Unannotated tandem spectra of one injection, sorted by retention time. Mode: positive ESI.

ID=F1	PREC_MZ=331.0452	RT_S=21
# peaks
287.038 = 100
269.029 = 64
225.042 = 52
251.020 = 31
207.032 = 25
181.054 = 20
314.131 = 19
243.051 = 17
254.101 = 12
56.964 = 10
295.213 = 9
149.014 = 9
91.049 = 7
127.995 = 6
$$$$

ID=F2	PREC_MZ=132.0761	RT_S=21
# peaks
90.052 = 100
86.094 = 24
86.056 = 7
87.053 = 5
68.045 = 4
72.048 = 4
72.054 = 3
114.059 = 3
86.067 = 2
$$$$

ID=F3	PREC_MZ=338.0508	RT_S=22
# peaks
112.895 = 100
255.866 = 82
114.894 = 76
261.932 = 66
254.857 = 65
96.925 = 50
116.888 = 44
227.857 = 31
179.042 = 14
$$$$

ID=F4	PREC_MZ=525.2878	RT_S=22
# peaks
278.898 = 100
114.893 = 72
442.903 = 69
426.764 = 43
300.950 = 35
262.925 = 32
270.828 = 32
292.878 = 32
360.954 = 32
112.895 = 29
360.902 = 22
319.028 = 21
284.972 = 19
268.828 = 18
$$$$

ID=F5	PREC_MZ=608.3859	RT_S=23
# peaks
510.257 = 100
608.383 = 99
292.877 = 76
112.895 = 73
308.845 = 51
268.834 = 47
270.824 = 46
526.240 = 45
136.938 = 42
336.693 = 40
294.880 = 38
526.257 = 37
114.894 = 36
490.830 = 35
$$$$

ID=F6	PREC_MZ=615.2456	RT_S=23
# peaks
615.248 = 100
516.873 = 47
294.874 = 39
292.880 = 36
236.916 = 33
318.919 = 32
136.941 = 31
597.238 = 31
416.892 = 26
320.917 = 24
316.913 = 22
138.938 = 22
114.895 = 21
334.894 = 20
$$$$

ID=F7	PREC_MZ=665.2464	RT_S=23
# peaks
316.921 = 100
292.877 = 88
566.754 = 79
136.940 = 72
566.824 = 69
112.895 = 62
300.945 = 60
294.878 = 55
218.946 = 51
332.893 = 51
234.916 = 50
582.916 = 50
566.861 = 49
605.214 = 46
$$$$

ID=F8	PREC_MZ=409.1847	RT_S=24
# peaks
409.183 = 100
310.847 = 32
114.894 = 18
212.870 = 10
112.896 = 9
136.940 = 7
308.848 = 5
234.917 = 3
210.871 = 2
212.970 = 2
309.014 = 2
138.942 = 2
236.918 = 1
310.948 = 1
$$$$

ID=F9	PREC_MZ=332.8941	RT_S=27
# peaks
136.940 = 100
234.917 = 77
332.895 = 19
$$$$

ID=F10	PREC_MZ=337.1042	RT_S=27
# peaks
337.103 = 100
138.939 = 30
238.914 = 23
176.876 = 14
178.872 = 11
236.914 = 7
255.104 = 7
136.946 = 6
277.126 = 6
277.067 = 5
140.938 = 5
136.977 = 5
94.931 = 5
292.883 = 4
$$$$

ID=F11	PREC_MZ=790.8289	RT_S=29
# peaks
387.181 = 100
404.205 = 42
746.851 = 15
426.138 = 14
316.927 = 12
332.909 = 11
105.071 = 10
425.123 = 8
267.118 = 7
176.875 = 5
387.211 = 5
332.893 = 2
$$$$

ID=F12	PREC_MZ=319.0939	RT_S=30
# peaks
319.095 = 100
138.938 = 26
136.940 = 18
220.941 = 15
94.930 = 10
274.908 = 8
236.917 = 5
218.948 = 4
301.214 = 3
198.947 = 3
160.902 = 3
259.098 = 2
176.875 = 2
221.037 = 2
$$$$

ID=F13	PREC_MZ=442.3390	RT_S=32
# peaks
425.310 = 100
442.337 = 79
175.133 = 17
117.091 = 13
233.173 = 12
59.052 = 9
291.220 = 5
407.276 = 3
405.957 = 3
$$$$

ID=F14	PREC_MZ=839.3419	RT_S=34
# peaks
453.167 = 100
425.136 = 30
839.342 = 11
$$$$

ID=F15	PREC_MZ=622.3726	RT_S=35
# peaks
219.174 = 100
622.373 = 99
387.186 = 41
337.109 = 31
453.157 = 30
337.094 = 16
208.169 = 13
425.131 = 11
432.238 = 4
119.086 = 3
203.152 = 3
$$$$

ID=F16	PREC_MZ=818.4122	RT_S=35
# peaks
415.212 = 100
432.238 = 52
387.181 = 24
818.408 = 22
404.208 = 14
119.086 = 12
281.139 = 5
135.080 = 3
$$$$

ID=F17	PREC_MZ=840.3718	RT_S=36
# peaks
454.172 = 100
453.167 = 95
425.136 = 25
426.140 = 21
$$$$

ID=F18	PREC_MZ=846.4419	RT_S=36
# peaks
415.211 = 100
432.238 = 42
846.442 = 17
119.086 = 12
281.139 = 8
135.081 = 4
295.118 = 2
$$$$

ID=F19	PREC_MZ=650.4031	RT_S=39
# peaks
650.402 = 100
219.175 = 62
415.214 = 24
119.086 = 7
432.240 = 7
281.136 = 4
454.181 = 4
432.229 = 4
437.191 = 3
387.188 = 3
454.166 = 3
415.192 = 2
133.065 = 1
$$$$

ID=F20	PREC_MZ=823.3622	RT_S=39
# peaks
437.194 = 100
823.373 = 29
453.169 = 19
409.164 = 18
$$$$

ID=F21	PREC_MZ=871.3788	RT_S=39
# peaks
456.171 = 100
455.169 = 92
457.172 = 73
871.378 = 45
454.174 = 29
453.166 = 12
453.712 = 2
$$$$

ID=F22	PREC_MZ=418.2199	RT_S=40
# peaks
418.218 = 100
119.087 = 59
120.090 = 53
121.093 = 17
401.355 = 8
135.080 = 7
136.084 = 6
401.200 = 5
119.053 = 4
122.096 = 4
383.224 = 3
137.086 = 3
91.056 = 3
401.321 = 2
$$$$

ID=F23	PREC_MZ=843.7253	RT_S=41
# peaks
453.161 = 100
456.174 = 25
454.173 = 11
457.180 = 10
119.089 = 9
437.198 = 8
429.294 = 8
427.146 = 8
428.140 = 7
429.170 = 6
415.225 = 5
455.162 = 3
455.180 = 3
131.900 = 2
$$$$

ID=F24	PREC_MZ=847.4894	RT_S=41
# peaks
415.212 = 100
416.216 = 93
433.242 = 42
432.238 = 41
119.086 = 15
281.139 = 8
135.081 = 4
120.089 = 4
282.142 = 4
$$$$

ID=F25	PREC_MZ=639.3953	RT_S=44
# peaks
639.397 = 100
225.196 = 58
453.167 = 28
535.161 = 17
415.205 = 7
119.085 = 5
622.446 = 5
416.216 = 4
437.182 = 4
493.149 = 4
454.169 = 3
579.199 = 2
437.204 = 2
579.180 = 1
$$$$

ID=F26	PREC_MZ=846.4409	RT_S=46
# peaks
415.212 = 100
432.239 = 32
846.443 = 12
119.087 = 10
281.139 = 7
135.081 = 3
$$$$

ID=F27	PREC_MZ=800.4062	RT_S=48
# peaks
415.212 = 100
369.183 = 52
432.238 = 30
386.209 = 28
800.413 = 22
313.120 = 13
119.086 = 11
281.139 = 6
135.081 = 3
$$$$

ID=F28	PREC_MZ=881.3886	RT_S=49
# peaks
467.183 = 100
881.381 = 14
453.164 = 13
$$$$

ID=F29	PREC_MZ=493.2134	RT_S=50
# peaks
451.165 = 100
493.214 = 82
395.096 = 23
331.129 = 22
433.154 = 19
387.200 = 15
175.015 = 9
364.186 = 7
117.009 = 5
147.020 = 4
313.125 = 3
231.076 = 3
227.057 = 3
420.230 = 2
$$$$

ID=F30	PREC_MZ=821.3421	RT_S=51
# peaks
453.167 = 100
437.195 = 19
407.141 = 12
407.180 = 11
$$$$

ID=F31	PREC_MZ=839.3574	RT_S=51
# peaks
453.168 = 100
425.147 = 80
839.361 = 41
455.168 = 28
454.173 = 20
424.164 = 11
423.149 = 4
425.247 = 2
421.228 = 2
407.145 = 2
$$$$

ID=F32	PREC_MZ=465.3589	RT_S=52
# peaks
448.212 = 100
465.364 = 16
354.189 = 10
429.332 = 8
392.147 = 6
298.130 = 4
447.198 = 4
411.332 = 4
387.324 = 4
165.029 = 4
447.340 = 3
429.361 = 3
447.357 = 3
405.157 = 3
$$$$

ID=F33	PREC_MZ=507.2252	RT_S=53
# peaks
451.164 = 100
331.132 = 39
395.104 = 36
451.184 = 32
433.145 = 27
387.196 = 19
490.365 = 16
447.198 = 13
339.255 = 13
472.352 = 6
165.029 = 6
377.100 = 5
299.238 = 5
471.357 = 4
$$$$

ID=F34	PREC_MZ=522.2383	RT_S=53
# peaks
449.150 = 100
393.088 = 39
522.240 = 13
337.025 = 12
260.993 = 6
505.212 = 6
$$$$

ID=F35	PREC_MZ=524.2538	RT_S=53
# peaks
451.165 = 100
395.101 = 20
331.131 = 13
524.255 = 11
387.193 = 9
433.154 = 8
507.228 = 7
377.092 = 5
$$$$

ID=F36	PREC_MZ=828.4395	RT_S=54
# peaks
397.200 = 100
414.229 = 98
828.431 = 21
415.212 = 20
263.128 = 16
119.086 = 15
432.236 = 9
460.278 = 5
247.131 = 3
281.132 = 2
416.228 = 2
413.215 = 2
$$$$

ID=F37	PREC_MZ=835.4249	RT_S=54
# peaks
421.219 = 100
835.422 = 45
437.194 = 26
287.148 = 4
453.167 = 4
439.234 = 3
420.219 = 2
$$$$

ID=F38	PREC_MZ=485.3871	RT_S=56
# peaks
432.354 = 100
468.373 = 82
404.361 = 63
450.363 = 56
88.113 = 45
414.341 = 44
390.344 = 22
467.367 = 19
89.115 = 18
396.334 = 11
467.122 = 10
277.229 = 10
292.230 = 9
100.115 = 8
$$$$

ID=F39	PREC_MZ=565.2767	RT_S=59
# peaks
565.283 = 100
505.323 = 12
509.218 = 11
506.236 = 8
59.063 = 8
449.148 = 4
523.335 = 3
548.279 = 2
393.085 = 2
461.327 = 1
444.965 = 1
505.132 = 1
521.322 = 1
505.155 = 1
$$$$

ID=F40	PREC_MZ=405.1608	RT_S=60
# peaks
405.164 = 100
349.096 = 60
293.037 = 18
388.189 = 17
175.016 = 15
337.179 = 12
387.321 = 10
332.121 = 8
388.230 = 6
388.241 = 6
318.197 = 6
105.068 = 5
122.071 = 5
134.069 = 4
$$$$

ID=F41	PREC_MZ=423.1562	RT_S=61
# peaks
423.157 = 100
406.165 = 12
350.102 = 8
346.018 = 3
388.323 = 1
349.097 = 1
293.044 = 1
112.925 = 1
370.264 = 1
349.112 = 1
85.028 = 1
337.045 = 1
$$$$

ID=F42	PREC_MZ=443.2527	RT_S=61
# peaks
443.256 = 100
389.358 = 23
59.063 = 16
382.984 = 8
379.352 = 8
119.088 = 8
339.002 = 6
147.112 = 3
323.201 = 3
408.307 = 2
323.189 = 1
285.127 = 1
172.944 = 1
$$$$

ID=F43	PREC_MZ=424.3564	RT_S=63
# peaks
351.097 = 100
407.158 = 69
424.358 = 57
407.336 = 53
361.316 = 38
239.153 = 37
295.031 = 22
195.123 = 19
133.084 = 11
175.016 = 10
389.326 = 10
389.300 = 8
149.021 = 6
195.135 = 5
$$$$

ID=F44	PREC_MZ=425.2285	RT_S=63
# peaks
425.222 = 100
408.347 = 60
119.085 = 43
169.097 = 35
187.117 = 29
239.150 = 25
144.095 = 19
133.065 = 19
408.165 = 16
159.116 = 14
372.295 = 10
$$$$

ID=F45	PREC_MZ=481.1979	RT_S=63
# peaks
481.192 = 100
421.219 = 21
425.114 = 19
195.043 = 6
446.334 = 5
356.069 = 5
420.958 = 5
275.009 = 4
421.195 = 4
464.364 = 4
313.117 = 4
464.189 = 4
257.002 = 4
300.992 = 3
$$$$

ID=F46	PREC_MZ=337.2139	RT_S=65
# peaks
337.212 = 100
133.068 = 15
59.066 = 7
279.097 = 5
159.121 = 4
187.113 = 2
98.977 = 2
129.071 = 2
216.939 = 2
216.954 = 2
157.016 = 2
157.096 = 2
142.069 = 1
151.044 = 1
$$$$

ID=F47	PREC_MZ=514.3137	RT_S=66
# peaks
514.319 = 100
456.292 = 16
100.113 = 13
497.245 = 12
497.370 = 10
455.232 = 9
415.214 = 8
454.183 = 7
119.084 = 7
274.266 = 7
433.376 = 5
479.383 = 4
443.393 = 4
456.270 = 2
$$$$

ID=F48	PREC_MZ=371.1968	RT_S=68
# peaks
59.062 = 100
157.102 = 19
221.149 = 13
131.085 = 12
159.114 = 11
311.194 = 10
185.131 = 9
197.159 = 8
151.081 = 8
280.102 = 5
185.125 = 4
143.085 = 3
354.163 = 3
$$$$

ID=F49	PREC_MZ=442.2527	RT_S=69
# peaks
397.198 = 100
263.130 = 55
424.370 = 26
119.085 = 16
425.363 = 16
159.115 = 14
425.294 = 13
389.310 = 12
133.059 = 11
207.105 = 10
425.228 = 10
199.115 = 9
425.273 = 6
187.111 = 6
$$$$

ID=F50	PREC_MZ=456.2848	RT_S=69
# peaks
456.284 = 100
156.138 = 20
59.062 = 8
421.333 = 6
439.344 = 5
279.242 = 4
397.196 = 4
375.337 = 4
98.096 = 3
88.114 = 3
60.064 = 3
309.243 = 2
239.149 = 2
403.323 = 2
$$$$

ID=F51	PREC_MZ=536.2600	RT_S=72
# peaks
519.235 = 100
536.267 = 55
501.389 = 47
519.404 = 34
393.086 = 27
483.381 = 24
399.181 = 19
449.154 = 17
105.069 = 17
279.122 = 14
133.067 = 13
184.073 = 11
339.259 = 10
277.219 = 7
$$$$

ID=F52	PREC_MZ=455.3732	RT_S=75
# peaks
59.062 = 100
455.375 = 23
419.356 = 22
437.375 = 18
401.334 = 18
391.363 = 14
274.940 = 12
359.348 = 10
149.022 = 10
438.350 = 7
119.109 = 6
119.079 = 4
104.105 = 4
135.086 = 2
$$$$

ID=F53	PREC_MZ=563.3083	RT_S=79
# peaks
563.312 = 100
503.186 = 11
502.341 = 6
104.109 = 6
479.184 = 5
526.331 = 4
550.339 = 4
240.101 = 3
526.341 = 3
502.284 = 3
544.335 = 2
533.771 = 2
343.184 = 2
558.266 = 1
$$$$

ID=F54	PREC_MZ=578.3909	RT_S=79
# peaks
520.339 = 100
184.073 = 13
578.391 = 10
502.328 = 7
104.107 = 3
451.165 = 2
561.271 = 2
$$$$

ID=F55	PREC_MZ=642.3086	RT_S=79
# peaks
642.307 = 100
582.283 = 28
343.192 = 11
526.263 = 11
479.186 = 8
625.261 = 6
104.107 = 4
523.227 = 3
463.189 = 2
530.736 = 2
86.096 = 1
607.466 = 1
282.042 = 1
523.198 = 1
$$$$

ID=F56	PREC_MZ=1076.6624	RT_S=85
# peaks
1076.674 = 100
558.298 = 46
542.322 = 14
544.341 = 10
582.298 = 6
520.345 = 4
104.107 = 3
499.221 = 3
534.310 = 3
566.325 = 2
559.293 = 2
1073.222 = 2
518.318 = 2
522.352 = 2
$$$$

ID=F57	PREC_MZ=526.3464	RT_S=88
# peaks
526.347 = 100
467.271 = 37
104.108 = 5
337.273 = 4
327.202 = 4
423.245 = 3
508.281 = 3
509.410 = 2
161.019 = 2
509.377 = 2
385.268 = 2
509.278 = 1
443.165 = 1
425.139 = 1
$$$$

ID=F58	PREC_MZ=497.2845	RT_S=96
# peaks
184.074 = 100
479.333 = 63
185.077 = 42
104.108 = 28
314.277 = 10
105.111 = 9
125.000 = 9
495.753 = 7
86.098 = 6
420.258 = 4
258.111 = 3
313.274 = 3
166.063 = 3
$$$$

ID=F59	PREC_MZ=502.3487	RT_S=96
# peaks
502.350 = 100
443.274 = 31
485.348 = 11
359.208 = 5
313.274 = 4
399.244 = 4
104.106 = 3
161.018 = 3
184.074 = 2
131.011 = 2
291.230 = 1
165.092 = 1
319.282 = 1
500.739 = 1
$$$$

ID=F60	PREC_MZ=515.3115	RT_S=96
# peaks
515.314 = 100
478.328 = 14
104.107 = 11
485.776 = 7
313.272 = 5
478.263 = 3
431.185 = 2
162.947 = 2
475.213 = 2
496.339 = 2
184.074 = 2
419.184 = 2
449.196 = 2
240.100 = 1
$$$$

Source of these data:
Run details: run type: pooled QC; method: reversed phase LC-QTOF
Data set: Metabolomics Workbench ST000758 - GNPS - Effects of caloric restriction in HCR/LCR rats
